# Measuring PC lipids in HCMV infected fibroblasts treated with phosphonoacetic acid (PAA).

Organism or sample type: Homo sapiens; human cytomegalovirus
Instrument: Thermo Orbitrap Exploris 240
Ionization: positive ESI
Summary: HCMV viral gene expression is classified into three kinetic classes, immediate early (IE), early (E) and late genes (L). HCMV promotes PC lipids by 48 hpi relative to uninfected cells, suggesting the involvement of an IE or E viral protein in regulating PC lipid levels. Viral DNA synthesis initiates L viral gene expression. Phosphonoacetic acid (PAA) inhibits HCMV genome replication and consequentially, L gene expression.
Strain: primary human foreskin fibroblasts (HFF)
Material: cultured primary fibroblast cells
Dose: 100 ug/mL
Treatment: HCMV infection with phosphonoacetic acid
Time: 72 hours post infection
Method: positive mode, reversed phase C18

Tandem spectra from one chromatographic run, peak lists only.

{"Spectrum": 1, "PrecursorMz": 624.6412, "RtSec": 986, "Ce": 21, "mz": [88.1121, 221.0846, 239.0952, 270.7916, 295.1033, 458.6767, 471.1558, 497.6834, 537.5326, 565.5657, 571.7205, 577.6564, 624.6364], "intensity": [100, 11, 10, 7, 8, 7, 8, 7, 14, 16, 8, 7, 54]}

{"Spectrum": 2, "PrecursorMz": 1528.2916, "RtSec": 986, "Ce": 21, "mz": [298.1856, 312.0614, 352.0947, 434.1903, 562.6345, 1140.8792, 1516.4736], "intensity": [63, 68, 62, 73, 65, 63, 100]}

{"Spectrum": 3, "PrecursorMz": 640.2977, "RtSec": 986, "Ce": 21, "mz": [99.0066, 102.1276, 103.1309, 112.9177, 323.8777, 391.0544], "intensity": [16, 100, 26, 15, 14, 16]}

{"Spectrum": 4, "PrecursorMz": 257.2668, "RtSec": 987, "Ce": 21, "mz": [60.9929, 143.1809, 162.9038, 177.1207, 181.1140, 194.0096, 195.0127, 195.8836, 196.0053, 257.2668], "intensity": [1, 1, 1, 1, 1, 1, 3, 1, 2, 100]}

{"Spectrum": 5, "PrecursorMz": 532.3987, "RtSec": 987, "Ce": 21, "mz": [71.0163, 88.0631, 142.1227, 144.9078, 153.1494, 155.1101, 161.1731, 234.0571, 522.4244], "intensity": [27, 31, 100, 28, 32, 27, 33, 30, 31]}

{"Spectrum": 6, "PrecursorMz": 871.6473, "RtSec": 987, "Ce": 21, "mz": [136.0164, 179.8055, 198.2081, 209.2012, 210.2055, 269.8448, 302.8882, 587.3886], "intensity": [10, 9, 8, 100, 10, 9, 10, 9]}

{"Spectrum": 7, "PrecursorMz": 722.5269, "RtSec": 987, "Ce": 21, "mz": [79.9632, 93.8941, 133.0117, 134.9068, 193.8931, 233.2428, 268.1544, 277.9018, 299.1628, 321.9584, 381.9502, 495.2659, 551.3282, 607.3912, 643.4873, 663.4528, 663.5202, 664.4619, 685.8268, 722.5267], "intensity": [2, 3, 3, 3, 3, 3, 2, 3, 2, 2, 2, 10, 19, 28, 2, 41, 3, 3, 3, 100]}

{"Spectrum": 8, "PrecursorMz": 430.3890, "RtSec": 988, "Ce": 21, "mz": [60.0809, 64.9775, 118.0519, 143.8205, 158.9641, 430.3892], "intensity": [11, 11, 4, 4, 100, 9]}

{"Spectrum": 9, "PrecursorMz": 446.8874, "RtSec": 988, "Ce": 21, "mz": [57.9108, 72.9731, 149.0232, 166.9837, 174.9381, 197.0072, 302.3219, 326.7139, 356.9990, 446.8884], "intensity": [43, 42, 92, 45, 100, 39, 41, 38, 45, 55]}

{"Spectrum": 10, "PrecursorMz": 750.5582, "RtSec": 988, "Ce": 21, "mz": [88.1121, 89.1155, 97.9325, 139.0718, 167.0015, 198.8531, 240.1926, 311.7688, 399.8704, 519.0666, 583.9250, 623.9988, 692.3853], "intensity": [100, 45, 17, 18, 17, 20, 20, 18, 19, 19, 21, 19, 18]}

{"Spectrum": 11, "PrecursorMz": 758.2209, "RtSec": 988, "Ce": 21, "mz": [107.0502, 149.0450, 167.0555, 221.0845, 225.0428, 239.0947, 281.0506, 299.0615, 341.0175, 355.0698, 359.0296, 415.0365, 429.0891, 503.1075, 548.0857, 758.2214], "intensity": [3, 9, 3, 8, 7, 8, 13, 30, 8, 13, 15, 13, 12, 10, 3, 100]}

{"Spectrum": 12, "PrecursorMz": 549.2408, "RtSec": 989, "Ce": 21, "mz": [60.0105, 61.9165, 80.0040, 85.9845, 191.2144, 282.9846, 413.2676, 413.9848, 489.8146, 499.4535], "intensity": [60, 64, 68, 60, 78, 58, 100, 66, 62, 62]}

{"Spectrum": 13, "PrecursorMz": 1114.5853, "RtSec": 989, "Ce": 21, "mz": [170.2114, 202.9974, 215.8534, 265.3282, 905.1814], "intensity": [76, 66, 70, 81, 100]}

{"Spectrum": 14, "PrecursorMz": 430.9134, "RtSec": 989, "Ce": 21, "mz": [56.0853, 60.0809, 64.9775, 79.9586, 87.9976, 98.9839, 122.9962, 158.9640, 163.8972, 329.1309, 430.9141], "intensity": [3, 9, 9, 3, 3, 4, 3, 100, 3, 3, 16]}

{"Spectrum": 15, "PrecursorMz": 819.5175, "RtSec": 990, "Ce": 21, "mz": [119.1142, 154.8148, 156.1743, 159.9608, 166.1768, 179.1731, 200.2150, 349.2358, 395.7150, 429.2420], "intensity": [74, 62, 100, 68, 67, 68, 72, 70, 73, 83]}

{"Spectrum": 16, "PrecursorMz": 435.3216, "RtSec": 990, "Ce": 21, "mz": [62.0595, 67.9423, 136.8886, 195.2412, 269.3183, 435.3246], "intensity": [19, 18, 19, 17, 19, 100]}

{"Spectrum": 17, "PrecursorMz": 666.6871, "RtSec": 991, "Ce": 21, "mz": [102.1277, 143.0071, 143.8300, 190.9249, 299.3056, 342.0830, 554.3394, 565.5640, 666.6876], "intensity": [100, 5, 5, 5, 7, 6, 6, 13, 16]}

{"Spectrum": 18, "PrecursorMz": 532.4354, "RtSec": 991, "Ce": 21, "mz": [142.1224, 400.3922, 415.2749, 477.9418], "intensity": [100, 23, 22, 22]}

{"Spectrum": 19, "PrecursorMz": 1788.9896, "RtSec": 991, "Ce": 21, "mz": [356.8727, 586.3292, 695.0902, 1012.6446, 1056.1321, 1223.8569], "intensity": [99, 95, 100, 93, 98, 90]}

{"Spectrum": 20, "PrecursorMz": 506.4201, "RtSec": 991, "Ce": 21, "mz": [116.1068, 182.9838, 226.8121, 345.6866], "intensity": [100, 67, 91, 72]}

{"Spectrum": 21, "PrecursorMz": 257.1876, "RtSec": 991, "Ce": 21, "mz": [66.0028, 70.0396, 96.0715, 140.8289, 161.8668, 169.1328, 191.9884, 195.0127, 196.0043, 218.9600, 257.1876], "intensity": [1, 1, 1, 1, 1, 1, 1, 4, 1, 1, 100]}

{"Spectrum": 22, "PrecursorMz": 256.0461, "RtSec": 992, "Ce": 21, "mz": [125.1073, 194.0094, 256.0461], "intensity": [9, 64, 100]}

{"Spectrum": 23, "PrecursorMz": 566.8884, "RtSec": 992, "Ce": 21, "mz": [140.0371, 158.9642, 196.0410, 282.2791, 282.2970, 283.2826, 300.3093, 310.3100, 310.3307, 311.3140, 323.9418, 328.3408, 430.9126, 454.8629], "intensity": [35, 100, 33, 87, 74, 68, 86, 71, 49, 97, 34, 67, 49, 35]}

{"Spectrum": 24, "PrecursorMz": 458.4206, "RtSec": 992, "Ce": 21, "mz": [214.9123, 271.1319, 365.9855, 367.1823, 382.0327], "intensity": [87, 92, 86, 81, 100]}

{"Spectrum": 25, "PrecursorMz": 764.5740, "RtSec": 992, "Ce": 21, "mz": [102.1276, 764.5739], "intensity": [100, 37]}

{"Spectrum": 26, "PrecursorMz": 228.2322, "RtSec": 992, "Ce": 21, "mz": [168.1747, 228.2322], "intensity": [13, 100]}

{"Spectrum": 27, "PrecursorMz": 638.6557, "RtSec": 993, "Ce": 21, "mz": [102.1277, 103.1309, 317.9691, 362.2261, 566.5710, 625.0830], "intensity": [100, 25, 14, 17, 27, 18]}

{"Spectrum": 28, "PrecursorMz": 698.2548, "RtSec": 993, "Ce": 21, "mz": [136.1609, 214.1687, 221.0849, 225.0431, 239.0957, 295.1040, 369.1220, 457.8110, 511.2178, 698.2547], "intensity": [35, 29, 41, 69, 46, 58, 85, 30, 30, 100]}

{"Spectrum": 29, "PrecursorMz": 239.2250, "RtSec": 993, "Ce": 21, "mz": [89.0600, 102.1277, 133.0856, 158.9687, 239.2249], "intensity": [10, 100, 8, 6, 8]}

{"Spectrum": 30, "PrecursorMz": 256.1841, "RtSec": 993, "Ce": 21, "mz": [125.1075, 194.0094, 256.1841], "intensity": [1, 4, 100]}

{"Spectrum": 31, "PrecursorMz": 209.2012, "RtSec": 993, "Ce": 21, "mz": [149.0233, 167.0343, 209.2011], "intensity": [4, 1, 100]}

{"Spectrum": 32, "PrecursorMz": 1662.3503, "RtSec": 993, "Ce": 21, "mz": [157.8206, 195.0443, 211.7280, 212.4703, 220.2826, 232.7358, 289.5846, 449.1282, 483.4107, 498.0419, 698.9895, 902.3759, 1002.0945, 1006.6127, 1475.7115, 1657.8055], "intensity": [60, 63, 60, 61, 58, 57, 56, 63, 62, 57, 63, 62, 67, 59, 68, 100]}

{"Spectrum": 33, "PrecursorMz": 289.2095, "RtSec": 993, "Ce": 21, "mz": [70.3042, 70.7499, 80.5885, 86.5598, 88.1120, 97.7783, 142.6753, 169.2896, 172.3600, 180.6564, 183.5214, 183.9276, 188.4191], "intensity": [11, 11, 10, 9, 100, 9, 10, 10, 9, 10, 11, 10, 10]}

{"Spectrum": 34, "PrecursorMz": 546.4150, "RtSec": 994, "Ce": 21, "mz": [61.9708, 64.9083, 83.0127, 98.0635, 156.1385, 157.1696, 224.8791, 224.8957, 264.2001, 299.9315, 305.2366, 311.9167, 384.8885, 388.3435, 423.3548], "intensity": [32, 29, 34, 29, 100, 30, 27, 28, 29, 29, 30, 27, 32, 31, 29]}

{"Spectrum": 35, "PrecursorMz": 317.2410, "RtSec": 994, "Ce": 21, "mz": [53.8875, 76.7833, 89.3088, 93.8956, 99.7853, 102.1276, 103.3399, 135.3844, 140.2786, 167.7151, 197.4198], "intensity": [9, 8, 9, 9, 8, 100, 9, 9, 10, 8, 8]}

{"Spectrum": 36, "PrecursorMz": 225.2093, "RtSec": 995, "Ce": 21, "mz": [86.0484, 88.1120, 100.1120, 102.1277], "intensity": [7, 15, 80, 100]}

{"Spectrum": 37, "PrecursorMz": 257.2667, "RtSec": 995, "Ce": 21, "mz": [79.9241, 194.0090, 195.0127, 257.2668], "intensity": [1, 1, 3, 100]}

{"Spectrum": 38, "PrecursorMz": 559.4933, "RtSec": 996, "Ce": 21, "mz": [145.8330, 158.9640, 166.0784, 170.1542, 238.7929, 247.8807, 294.1237, 474.1176, 474.1607, 476.4051], "intensity": [40, 57, 52, 100, 45, 47, 43, 44, 44, 50]}

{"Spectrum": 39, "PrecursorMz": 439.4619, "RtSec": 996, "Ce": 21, "mz": [97.1059, 137.1367, 192.8620, 231.0165, 233.1931, 281.7286], "intensity": [92, 89, 100, 96, 83, 78]}

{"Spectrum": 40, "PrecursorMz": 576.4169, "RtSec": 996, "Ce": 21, "mz": [88.1121, 102.1277, 296.7911, 396.3075, 576.4183], "intensity": [100, 46, 11, 11, 42]}
